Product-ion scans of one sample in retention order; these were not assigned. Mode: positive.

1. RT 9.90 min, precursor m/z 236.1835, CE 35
high:
87.122

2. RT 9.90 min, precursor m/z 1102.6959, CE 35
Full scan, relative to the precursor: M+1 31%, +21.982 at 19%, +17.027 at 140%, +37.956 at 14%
high:
665.296,666.346
mid:
647.267,1084.636,1083.708,486.213,648.285,1044.481,485.239,1043.413,892.472,607.264
low:
608.332,891.479,970.541,487.129,633.436,893.526,632.326,989.526,357.300,745.394

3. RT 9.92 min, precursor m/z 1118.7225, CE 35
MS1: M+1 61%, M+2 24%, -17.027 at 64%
high:
1086.859,500.256,778.632

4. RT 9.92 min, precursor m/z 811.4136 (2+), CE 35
high:
736.671,680.128
mid:
737.464,788.209,1164.535,1165.557,723.096,666.189
low:
681.029,793.191,1065.574,1221.580,722.337,1066.537,801.784,727.693,1222.523,794.105,788.951

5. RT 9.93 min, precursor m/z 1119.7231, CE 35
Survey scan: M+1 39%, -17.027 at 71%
high:
999.651
mid:
962.370,1091.359

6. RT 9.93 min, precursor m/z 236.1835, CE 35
high:
86.125,87.118

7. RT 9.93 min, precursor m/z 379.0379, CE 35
high:
311.012
mid:
310.159

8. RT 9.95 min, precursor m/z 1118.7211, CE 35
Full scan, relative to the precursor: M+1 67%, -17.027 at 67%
high:
1100.652
mid:
628.956

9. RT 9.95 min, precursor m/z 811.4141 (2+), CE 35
high:
736.589
mid:
680.091,788.204,1164.525,737.454,722.718
low:
1165.535,680.929,666.562,793.255,1065.551,1221.614,665.810,1222.558,1066.491,801.815

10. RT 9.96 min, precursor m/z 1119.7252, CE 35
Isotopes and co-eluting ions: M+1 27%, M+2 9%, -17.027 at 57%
high:
1101.729

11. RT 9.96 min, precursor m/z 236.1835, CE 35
high:
86.108

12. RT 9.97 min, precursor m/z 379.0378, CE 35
high:
310.974
mid:
309.972

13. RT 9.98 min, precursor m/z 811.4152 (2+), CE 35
high:
736.594
mid:
679.847,680.543,737.465,1164.483,666.130,788.629,787.885,1165.594
low:
793.146,722.417,723.024,1065.453,1221.621,1066.510,1222.633,801.737,727.693,794.114

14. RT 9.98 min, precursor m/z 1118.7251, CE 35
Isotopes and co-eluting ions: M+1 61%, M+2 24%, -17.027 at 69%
high:
1100.509,508.606
mid:
988.723

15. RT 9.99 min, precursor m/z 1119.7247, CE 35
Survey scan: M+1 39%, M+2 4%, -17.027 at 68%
high:
1078.582,979.586

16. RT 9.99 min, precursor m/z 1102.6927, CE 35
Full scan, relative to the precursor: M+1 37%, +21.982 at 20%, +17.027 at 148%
high:
665.237
mid:
666.223,647.261,1084.678,485.384,1083.654,648.313,1044.416,1043.439,892.394,486.312
low:
607.340,339.148,970.479,536.253,971.573,988.445,514.313

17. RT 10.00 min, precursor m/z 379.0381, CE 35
high:
310.969
mid:
309.969

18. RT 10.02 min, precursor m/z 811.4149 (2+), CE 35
high:
736.598
mid:
680.127,737.516,1164.505,722.619,666.125,788.590,1165.492
low:
787.841,680.957,793.344,1221.568,1065.520,994.457,794.047,1166.557,1066.487,802.014

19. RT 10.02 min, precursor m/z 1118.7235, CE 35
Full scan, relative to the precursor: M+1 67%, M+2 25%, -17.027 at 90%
high:
1017.417,1005.571
mid:
422.175,810.916

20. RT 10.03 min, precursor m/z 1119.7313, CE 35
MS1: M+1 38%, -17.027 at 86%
high:
864.298,760.964

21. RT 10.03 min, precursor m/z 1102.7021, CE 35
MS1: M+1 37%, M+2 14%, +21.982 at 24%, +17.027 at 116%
high:
666.294,665.286,1084.704
mid:
648.201,486.322,1044.423,647.177,892.410,485.238,1083.749,989.381
low:
971.420,607.319,608.350,893.312,339.063,391.297,1074.452,504.379,746.625

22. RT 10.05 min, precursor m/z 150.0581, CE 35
high:
133.048
mid:
104.190

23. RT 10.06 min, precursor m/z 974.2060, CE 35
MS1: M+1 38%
high:
308.097
mid:
614.893
low:
614.134

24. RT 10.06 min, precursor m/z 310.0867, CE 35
high:
181.045
mid:
164.122,234.986,179.090,180.211,282.073
low:
292.031,246.063,148.048,162.093

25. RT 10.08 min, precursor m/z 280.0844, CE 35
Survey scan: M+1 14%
high:
118.058
mid:
244.139,261.943,264.988,165.170,249.040
low:
262.838,252.004,205.770,245.214,202.102,227.144,193.970

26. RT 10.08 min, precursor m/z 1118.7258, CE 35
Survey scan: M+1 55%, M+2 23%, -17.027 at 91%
high:
1097.302,1045.730
mid:
668.019

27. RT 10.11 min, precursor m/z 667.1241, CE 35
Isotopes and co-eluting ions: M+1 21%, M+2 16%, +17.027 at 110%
high:
648.623,429.205,339.129,558.799,621.087,622.724
mid:
320.995,649.260,535.111,504.209,640.209,516.429,425.348,517.848,545.015,297.844,507.224,611.175,534.292,631.155

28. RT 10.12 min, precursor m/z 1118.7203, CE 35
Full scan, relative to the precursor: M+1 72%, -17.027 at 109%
high:
987.769,552.409
mid:
681.607

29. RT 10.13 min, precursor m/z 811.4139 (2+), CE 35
high:
736.596
mid:
680.474,679.826,737.465,788.102,722.674,1164.501,1165.545,666.114
low:
793.205,1221.598,1065.500,1222.581,794.053,801.730,1166.580

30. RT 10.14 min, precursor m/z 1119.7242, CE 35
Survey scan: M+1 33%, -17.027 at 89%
high:
1010.037,1020.664
mid:
911.719,972.627

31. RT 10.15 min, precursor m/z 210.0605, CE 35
high:
192.916
low:
175.053

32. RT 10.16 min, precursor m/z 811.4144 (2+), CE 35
high:
736.696,680.188
mid:
737.451,722.814,1165.587,788.216,1164.580,680.971,666.498
low:
793.646,789.066,1066.582,1222.586,665.765,1221.601,1166.566,1065.474,802.120

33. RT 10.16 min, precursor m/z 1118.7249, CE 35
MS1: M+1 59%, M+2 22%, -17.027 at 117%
high:
1029.536
mid:
1100.340,648.310

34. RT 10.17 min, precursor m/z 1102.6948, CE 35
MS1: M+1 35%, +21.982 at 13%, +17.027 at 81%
high:
665.209,666.342
mid:
1084.438,647.230,648.380,486.314,1044.459,485.361,1083.508,1043.405
low:
607.359,892.477,971.320,339.164,893.527,608.274,504.176,989.460,632.254,598.533,745.242

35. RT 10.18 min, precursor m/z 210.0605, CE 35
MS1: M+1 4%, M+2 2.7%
high:
192.903
low:
175.023

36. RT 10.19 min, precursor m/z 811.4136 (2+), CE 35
high:
737.005,680.128,736.334
mid:
788.176,1164.586,722.634,681.001,1165.553,666.544
low:
793.955,1221.541,1065.480,801.643,1222.653,788.887,738.015,793.139,1066.497,728.155,665.794,723.503,1166.601

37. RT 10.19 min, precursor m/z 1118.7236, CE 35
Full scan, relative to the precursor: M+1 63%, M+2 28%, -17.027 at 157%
high:
649.490

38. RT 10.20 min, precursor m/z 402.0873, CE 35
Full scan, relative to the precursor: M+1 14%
high:
392.892,288.172,327.953,384.449
mid:
339.863,213.225,370.047,385.196,239.886,230.820

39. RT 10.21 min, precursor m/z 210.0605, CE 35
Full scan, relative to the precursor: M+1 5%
high:
192.897
low:
175.047

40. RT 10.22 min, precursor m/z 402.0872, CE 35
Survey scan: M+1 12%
high:
270.039,370.132,294.078,224.242,340.165,383.113
mid:
385.816,384.214,231.086,269.103,268.065,288.187

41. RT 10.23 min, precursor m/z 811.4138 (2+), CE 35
high:
736.649,680.155
mid:
737.470,788.174,1165.576,1164.513,666.208,722.779
low:
681.004,793.681,1222.567,1066.594,1065.471,1221.578,994.443,788.893,801.808

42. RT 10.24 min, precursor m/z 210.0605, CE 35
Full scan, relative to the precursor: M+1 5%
high:
192.999
low:
175.014

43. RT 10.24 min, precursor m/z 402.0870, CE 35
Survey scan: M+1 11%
high:
385.470,240.227
mid:
296.044,386.258,358.031,386.933

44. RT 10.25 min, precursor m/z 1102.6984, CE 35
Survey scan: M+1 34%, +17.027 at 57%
high:
665.278,666.343
mid:
1084.590,647.285,1044.376,485.274,648.320,1083.671,486.244,892.456
low:
1043.251,607.249,971.404,339.275,608.453,893.522,891.391,970.505,504.325,989.357,1074.536,372.211

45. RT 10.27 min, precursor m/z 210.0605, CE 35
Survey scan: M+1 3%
high:
192.914
low:
174.964

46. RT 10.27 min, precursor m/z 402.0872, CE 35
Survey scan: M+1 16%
high:
384.065,240.253
mid:
272.941,241.219,231.025,316.355,383.202,356.315,339.947,173.219
low:
255.158,344.044

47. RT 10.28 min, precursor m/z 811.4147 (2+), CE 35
high:
736.611,680.097
mid:
788.133,1164.569,737.506,722.599,666.124,1165.608
low:
680.957,1221.569,1065.499,793.275,727.693,802.084,794.113,1066.571,1222.537,789.010

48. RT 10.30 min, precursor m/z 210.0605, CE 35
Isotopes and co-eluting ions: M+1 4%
high:
192.950
low:
175.045

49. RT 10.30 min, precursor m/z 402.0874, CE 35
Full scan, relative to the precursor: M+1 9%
high:
383.877
mid:
344.198,358.219,288.050,385.289,393.210,151.126

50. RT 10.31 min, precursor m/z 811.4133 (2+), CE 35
high:
736.398,737.050,680.066
mid:
788.107,1164.562,1165.591,722.647,666.058,793.211,1065.539,1221.524,680.883
low:
727.825,1222.632,801.715,994.357,1166.560,723.520,1066.491,794.188,788.887,738.056

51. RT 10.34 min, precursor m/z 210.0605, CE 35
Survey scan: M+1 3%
high:
192.960
low:
174.970

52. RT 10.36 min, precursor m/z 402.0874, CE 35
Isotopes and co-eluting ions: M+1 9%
high:
393.072,226.222,240.093,384.129,329.738
mid:
204.953,286.322,296.350,358.093,385.023,339.956,218.183,386.909,354.669,365.940,370.421
low:
328.079

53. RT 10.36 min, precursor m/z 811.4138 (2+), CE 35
high:
736.991,736.308,680.074
mid:
788.170,1164.562,722.601,1165.598,666.549,680.930
low:
1065.360,794.053,793.128,665.784,1066.474,1221.679,728.007,1222.580,1166.622,788.911,994.469,802.046,738.007

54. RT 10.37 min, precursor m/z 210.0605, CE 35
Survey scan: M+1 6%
high:
192.946
low:
174.968

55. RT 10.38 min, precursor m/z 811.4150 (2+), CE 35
high:
736.646
mid:
680.101,788.100,1164.554,737.497,666.065
low:
1165.527,681.016,723.083,793.235,722.392,1221.598,1065.502,1222.642,788.992,794.049,801.742,994.484

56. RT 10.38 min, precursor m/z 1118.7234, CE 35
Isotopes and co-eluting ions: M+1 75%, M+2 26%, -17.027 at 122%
high:
392.552

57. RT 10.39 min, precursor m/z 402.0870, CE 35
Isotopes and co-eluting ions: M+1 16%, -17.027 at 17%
high:
240.190,337.157,361.380,174.013,383.360,386.984
mid:
249.061,181.093,295.314,288.275,376.214,360.223,314.100,386.153

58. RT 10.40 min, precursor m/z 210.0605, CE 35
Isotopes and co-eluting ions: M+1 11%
high:
192.948
low:
175.036

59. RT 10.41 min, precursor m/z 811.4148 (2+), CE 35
high:
737.020,736.314,680.127
mid:
788.217,1164.625,1165.601,722.735,666.545,680.888
low:
793.226,1066.516,794.097,1065.417,801.859,665.762,1221.601,723.525,727.883,1222.594,788.878,1166.583,994.420

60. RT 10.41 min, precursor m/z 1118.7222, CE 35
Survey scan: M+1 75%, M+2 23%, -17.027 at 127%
high:
1086.669
mid:
600.440

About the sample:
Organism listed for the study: Brassica oleracea var. capitata
Mass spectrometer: LTQ-FT (Thermo Fisher Scientific)
Sample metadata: tissue: leaf; organism: Brassica oleracea var. capitata; cultivar: Hatukoi
Data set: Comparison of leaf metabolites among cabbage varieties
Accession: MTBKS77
